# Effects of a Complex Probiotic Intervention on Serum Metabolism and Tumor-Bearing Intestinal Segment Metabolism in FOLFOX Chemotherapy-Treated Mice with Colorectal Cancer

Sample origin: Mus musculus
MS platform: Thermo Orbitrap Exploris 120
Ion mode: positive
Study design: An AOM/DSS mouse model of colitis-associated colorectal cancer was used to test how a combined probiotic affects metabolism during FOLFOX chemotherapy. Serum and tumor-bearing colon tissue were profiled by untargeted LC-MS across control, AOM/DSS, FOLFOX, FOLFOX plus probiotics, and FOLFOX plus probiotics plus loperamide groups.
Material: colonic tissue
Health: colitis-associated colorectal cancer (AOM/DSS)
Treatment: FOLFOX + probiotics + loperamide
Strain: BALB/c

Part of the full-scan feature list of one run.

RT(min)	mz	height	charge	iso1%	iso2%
3.41	758.815	2.7e5	-	-	-
3.41	85.028	2.6e5	-	-	-
3.41	372.887	2.3e5	-	-	-
3.42	290.884	9.3e5	-	-	-
3.42	203.139	8.8e5	-	-	-
3.42	484.885	7.6e5	-	-	-
3.42	319.895	7.3e5	-	-	-
3.42	262.982	5.9e5	-	-	-
3.42	590.850	5.4e5	-	-	-
3.42	738.811	5.4e5	-	-	-
3.42	614.811	5.0e5	-	-	-
3.42	990.757	3.8e5	-	-	-
3.42	636.792	2.8e5	-	-	-
3.42	780.800	2.8e5	-	-	-
3.42	438.859	2.6e5	-	-	-
3.42	928.755	2.6e5	-	-	-
3.42	760.793	2.5e5	-	-	-
3.42	717.828	2.4e5	-	-	-
3.42	608.886	2.4e5	-	-	-
3.42	571.848	2.3e5	-	-	-
3.43	356.856	5.1e5	-	-	-
3.43	359.888	3.7e5	-	-	-
3.44	132.082	7.4e5	-	-	-
3.45	144.102	1.9e6	-	-	-
3.45	204.123	7.6e5	-	-	-
3.45	85.132	6.6e5	-	-	-
3.45	274.274	5.0e5	-	-	-
3.45	210.133	4.8e5	-	-	-
3.45	415.914	4.2e5	-	-	-
3.45	477.889	3.6e5	-	-	-
3.45	645.878	2.8e5	-	-	-
3.45	583.878	2.5e5	-	-	-
3.45	144.048	2.5e5	-	-	-
3.45	477.914	2.5e5	-	-	-
3.45	314.182	2.5e5	-	-	-
3.45	561.896	2.4e5	-	-	-
3.45	729.862	2.4e5	-	-	-
3.46	331.932	2.0e6	-	-	-
3.46	129.066	1.9e6	1	6	-
3.46	265.960	1.5e6	-	-	-
3.46	187.108	1.5e6	-	-	-
3.46	116.082	1.4e6	-	-	-
3.46	307.970	1.2e6	-	-	-
3.46	371.924	1.2e6	-	-	-
3.46	347.963	1.1e6	-	-	-
3.46	437.896	8.7e5	-	-	-
3.46	288.203	8.1e5	-	-	-
3.46	274.187	7.3e5	-	-	-
3.46	132.070	6.8e5	-	-	-
3.46	413.935	6.3e5	-	-	-
3.46	132.083	6.0e5	-	-	-
3.46	160.133	5.7e5	-	-	-
3.46	160.097	5.6e5	-	-	-
3.46	182.092	5.2e5	-	-	-
3.46	202.006	5.0e5	-	-	-
3.46	453.927	4.1e5	-	-	-
3.46	241.999	4.0e5	-	-	-
3.46	389.974	3.9e5	-	-	-
3.46	246.156	3.8e5	-	-	-
3.46	243.109	3.7e5	-	-	-
3.46	322.981	3.3e5	-	-	-
3.46	499.896	3.2e5	-	-	-
3.46	303.202	3.2e5	-	-	-
3.46	159.996	3.2e5	-	-	-
3.46	539.914	3.1e5	-	-	-
3.46	261.144	3.1e5	-	-	-
3.46	186.149	2.7e5	-	-	-
3.46	347.204	2.7e5	-	-	-
3.46	225.967	2.5e5	-	-	-
3.46	230.124	2.5e5	-	-	-
3.46	350.937	2.4e5	-	-	-
3.46	519.899	2.4e5	-	-	-
3.47	76.039	8.0e5	-	-	-
3.48	188.176	2.7e6	-	-	-
3.48	190.144	1.7e6	1	9	-
3.48	130.097	1.2e6	-	-	-
3.48	332.193	1.0e6	-	-	-
3.48	281.149	3.8e5	-	-	-
3.48	132.066	2.8e5	-	-	-
3.48	207.035	2.6e5	-	-	-
3.48	109.076	2.4e5	-	-	-
3.49	99.055	1.8e6	-	-	-
3.49	464.262	5.9e5	1	23	-
3.49	131.081	5.2e5	-	-	-
3.49	119.118	4.7e5	-	-	-
3.49	132.084	4.7e5	-	-	-
3.49	70.065	4.2e5	-	-	-
3.49	230.084	4.0e5	-	-	-
3.49	156.102	2.9e5	-	-	-
3.49	184.920	2.8e5	-	-	-
3.49	389.214	2.5e5	-	-	-
3.51	244.129	3.0e6	1	11	-
3.51	246.108	2.2e6	1	9	-
3.51	166.053	1.7e6	-	-	-
3.51	142.134	1.2e6	-	-	-
3.51	212.974	7.5e5	-	-	-
3.51	190.993	7.0e5	-	-	-
3.51	102.066	6.7e5	-	-	-
3.51	125.082	5.5e5	-	-	-
3.51	231.145	4.1e5	-	-	-
3.51	84.081	3.7e5	-	-	-
3.51	252.967	3.4e5	-	-	-
3.51	210.017	2.7e5	-	-	-
3.51	217.991	2.6e5	-	-	-
3.51	468.245	2.5e5	-	-	-
3.51	196.009	2.5e5	-	-	-
3.51	474.303	2.5e5	-	-	-
3.52	72.081	1.5e6	-	-	-
3.52	89.107	1.2e6	-	-	-
3.52	157.083	5.0e5	-	-	-
3.52	74.060	4.6e5	-	-	-
3.52	384.150	4.4e5	-	-	-
3.52	270.156	3.6e5	-	-	-
3.52	124.087	3.6e5	-	-	-
3.52	270.120	2.9e5	-	-	-
3.52	75.055	2.8e5	-	-	-
3.52	312.191	2.8e5	-	-	-
3.52	327.166	2.7e5	-	-	-
3.52	127.123	2.5e5	-	-	-
3.52	74.071	2.3e5	-	-	-
3.53	174.087	2.8e6	1	6	-
3.53	230.113	2.3e6	-	-	-
3.53	178.107	1.9e6	1	7	7
3.53	332.095	1.5e6	-	-	-
3.53	288.166	1.0e6	-	-	-
3.53	354.077	9.4e5	-	-	-
3.53	310.113	8.2e5	-	-	-
3.53	289.187	7.1e5	-	-	-
3.53	274.092	6.5e5	-	-	-
3.53	156.149	5.5e5	-	-	-
3.53	227.114	5.3e5	-	-	-
3.53	173.103	4.4e5	-	-	-
3.53	292.102	3.9e5	-	-	-
3.53	198.112	3.3e5	-	-	-
3.53	257.124	2.8e5	-	-	-
3.54	160.108	2.3e6	-	-	-
3.54	253.015	2.0e6	-	-	-
3.54	213.022	2.0e6	-	-	-
3.54	255.145	1.7e6	1	12	-
3.54	273.043	1.3e6	-	-	-
3.54	256.094	1.3e6	1	12	-
3.54	381.073	1.3e6	-	-	-
3.54	215.139	1.2e6	-	-	-
3.54	295.025	8.9e5	-	-	-
3.54	226.079	8.2e5	-	-	-
3.54	278.076	7.0e5	-	-	-
3.54	318.986	6.8e5	-	-	-
3.54	379.008	6.2e5	-	-	-
3.54	284.135	6.1e5	-	-	-
3.54	371.192	5.7e5	-	-	-
3.54	375.235	5.4e5	-	-	-
3.54	102.055	5.4e5	-	-	-
3.54	204.098	3.9e5	-	-	-
3.54	275.171	3.6e5	-	-	-
3.54	203.150	3.4e5	-	-	-
3.54	88.021	3.2e5	-	-	-
3.54	397.256	3.0e5	-	-	-
3.54	268.989	3.0e5	-	-	-
3.54	306.159	2.9e5	-	-	-
3.54	175.108	2.7e5	-	-	-
3.54	149.042	2.6e5	-	-	-
3.55	101.071	2.4e6	-	-	-
3.55	279.051	1.8e6	-	-	-
3.55	207.014	1.2e6	-	-	-
3.55	337.109	8.1e5	-	-	-
3.55	521.283	7.6e5	1	27	-
3.55	385.256	6.8e5	1	18	-
3.55	151.048	6.5e5	-	-	-
3.55	709.345	6.0e5	1	29	-
3.55	375.065	5.7e5	-	-	-
3.55	152.032	5.4e5	-	-	-
3.55	444.069	5.2e5	-	-	-
3.55	276.018	3.9e5	-	-	-
3.55	204.003	3.4e5	-	-	-
3.55	231.109	2.6e5	-	-	-
3.55	331.172	2.5e5	-	-	-
3.56	185.032	2.5e6	-	-	-
3.56	318.065	2.1e6	1	9	-
3.56	486.116	6.6e5	-	-	-
3.56	340.047	5.6e5	-	-	-
3.56	681.177	3.7e5	-	-	-
3.56	80.049	3.7e5	-	-	-
3.56	387.235	2.4e5	-	-	-
3.57	345.076	2.5e6	1	9	-
3.57	150.014	1.6e6	-	-	-
3.57	513.127	1.4e6	1	14	-
3.57	359.204	1.0e6	-	-	-
3.57	277.038	7.1e5	-	-	-
3.57	218.150	5.9e5	-	-	-
3.57	472.100	4.9e5	-	-	-
3.57	88.039	4.7e5	-	-	-
3.57	109.102	4.1e5	-	-	-
3.57	155.042	3.2e5	-	-	-
3.57	361.049	2.6e5	-	-	-
3.57	367.057	2.3e5	-	-	-
3.58	267.134	2.9e6	1	14	-
3.58	258.110	1.2e6	-	-	-
3.58	276.155	1.1e6	-	-	-
3.58	304.049	9.6e5	-	-	-
3.58	203.114	9.1e5	-	-	-
